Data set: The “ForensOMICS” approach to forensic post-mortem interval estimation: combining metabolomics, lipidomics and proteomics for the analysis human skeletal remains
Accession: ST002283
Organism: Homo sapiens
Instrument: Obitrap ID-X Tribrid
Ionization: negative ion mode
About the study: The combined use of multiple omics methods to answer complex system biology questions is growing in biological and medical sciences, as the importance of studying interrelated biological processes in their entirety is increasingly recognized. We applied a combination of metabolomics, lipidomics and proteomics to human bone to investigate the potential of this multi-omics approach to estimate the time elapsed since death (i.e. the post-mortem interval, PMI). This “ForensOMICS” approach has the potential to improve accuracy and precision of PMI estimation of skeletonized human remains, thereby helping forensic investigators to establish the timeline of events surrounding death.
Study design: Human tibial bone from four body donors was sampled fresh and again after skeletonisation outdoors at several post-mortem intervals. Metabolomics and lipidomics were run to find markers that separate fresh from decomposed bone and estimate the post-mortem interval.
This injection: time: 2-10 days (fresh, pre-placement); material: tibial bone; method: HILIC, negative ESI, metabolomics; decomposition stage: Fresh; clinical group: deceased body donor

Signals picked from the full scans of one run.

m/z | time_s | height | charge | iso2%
941.654 | 469 | 3.0e4 | - | -
875.672 | 469 | 2.9e4 | - | -
775.485 | 470 | 3.9e4 | - | -
441.278 | 470 | 3.4e4 | - | -
377.242 | 470 | 3.2e4 | - | -
644.442 | 470 | 3.1e4 | - | -
781.568 | 470 | 2.9e4 | - | -
483.326 | 471 | 1.3e5 | - | -
720.407 | 471 | 7.7e4 | 1 | -
874.669 | 471 | 7.5e4 | - | -
529.424 | 471 | 6.0e4 | 1 | -
647.534 | 471 | 5.8e4 | 1 | -
830.544 | 471 | 4.3e4 | - | -
919.597 | 471 | 3.6e4 | 1 | -
955.646 | 471 | 2.8e4 | - | -
394.261 | 471 | 1.3e5 | 1 | -
482.331 | 471 | 1.1e5 | - | -
847.651 | 471 | 1.0e5 | 1 | 12
510.879 | 471 | 9.5e4 | - | -
795.591 | 471 | 7.2e4 | 1 | 58
708.612 | 471 | 7.0e4 | 1 | -
466.300 | 471 | 4.6e4 | - | -
797.397 | 471 | 4.3e4 | - | -
421.278 | 471 | 4.1e4 | - | -
792.572 | 471 | 4.0e4 | - | -
755.542 | 471 | 3.9e4 | - | -
411.268 | 471 | 3.9e4 | - | -
698.583 | 471 | 3.8e4 | 1 | -
762.454 | 471 | 3.8e4 | - | -
370.242 | 471 | 3.7e4 | - | -
808.624 | 471 | 3.4e4 | - | -
656.822 | 471 | 3.0e4 | - | -
829.640 | 472 | 6.5e4 | 1 | -
755.351 | 472 | 4.2e4 | - | -
877.550 | 472 | 4.0e4 | - | -
432.863 | 472 | 2.9e4 | - | -
772.373 | 472 | 7.7e4 | - | -
753.544 | 472 | 7.1e4 | - | -
605.334 | 472 | 5.6e4 | - | -
831.558 | 472 | 5.3e4 | - | -
681.504 | 472 | 4.2e4 | - | -
563.502 | 472 | 3.8e4 | 1 | -
710.362 | 472 | 3.4e4 | - | -
377.299 | 472 | 3.4e4 | - | -
609.434 | 472 | 3.1e4 | - | -
880.661 | 472 | 3.0e4 | - | -
607.455 | 473 | 9.4e4 | 1 | -
517.297 | 473 | 7.0e4 | 1 | -
597.427 | 473 | 5.1e4 | 1 | -
751.407 | 473 | 5.1e4 | - | -
651.473 | 473 | 4.1e4 | 1 | 44
673.391 | 473 | 4.0e4 | - | -
925.584 | 473 | 3.7e4 | - | -
886.460 | 473 | 3.5e4 | - | -
857.597 | 474 | 6.6e4 | 1 | -
856.564 | 474 | 3.3e4 | - | -
788.577 | 474 | 1.4e5 | - | -
588.895 | 474 | 1.1e5 | - | -
735.575 | 474 | 9.9e4 | 1 | 14
572.849 | 474 | 7.6e4 | - | -
714.841 | 474 | 3.2e4 | - | -
963.708 | 475 | 8.7e4 | 1 | -
906.630 | 475 | 5.7e4 | 1 | 30
640.434 | 476 | 3.2e4 | - | -
506.860 | 476 | 3.1e4 | - | -
568.836 | 476 | 3.1e4 | - | -
623.450 | 476 | 1.4e5 | 1 | -
531.439 | 476 | 4.5e4 | 1 | -
469.911 | 476 | 2.8e4 | - | -
803.625 | 477 | 3.9e4 | - | -
833.567 | 477 | 2.8e4 | - | -
909.628 | 478 | 5.0e4 | - | -
990.728 | 478 | 1.1e5 | 1 | -
436.875 | 478 | 7.4e4 | - | -
708.824 | 478 | 4.4e4 | - | -
646.853 | 478 | 4.1e4 | - | -
376.902 | 478 | 3.3e4 | - | -
895.684 | 478 | 2.9e4 | - | -
374.905 | 479 | 8.8e4 | - | -
832.564 | 479 | 5.7e4 | - | -
815.625 | 479 | 1.0e5 | 1 | -
412.121 | 479 | 6.4e4 | - | -
1124.726 | 479 | 4.1e4 | 1 | -
562.821 | 479 | 3.2e4 | - | -
401.923 | 479 | 2.9e4 | - | -
706.816 | 479 | 2.9e4 | - | -
858.578 | 480 | 4.5e4 | - | -
979.699 | 480 | 2.9e4 | - | -
921.701 | 481 | 8.7e4 | - | -
890.636 | 481 | 6.8e4 | 1 | -
613.513 | 481 | 6.7e4 | 1 | -
597.426 | 481 | 6.7e4 | 1 | 36
1176.757 | 481 | 5.4e4 | 1 | -
471.382 | 481 | 5.1e4 | - | -
722.435 | 481 | 3.5e4 | - | -
678.532 | 482 | 4.8e4 | - | -
855.655 | 482 | 4.3e4 | 1 | -
989.725 | 482 | 1.4e5 | - | -
588.493 | 482 | 5.4e4 | 1 | -
922.703 | 482 | 4.6e4 | 1 | -
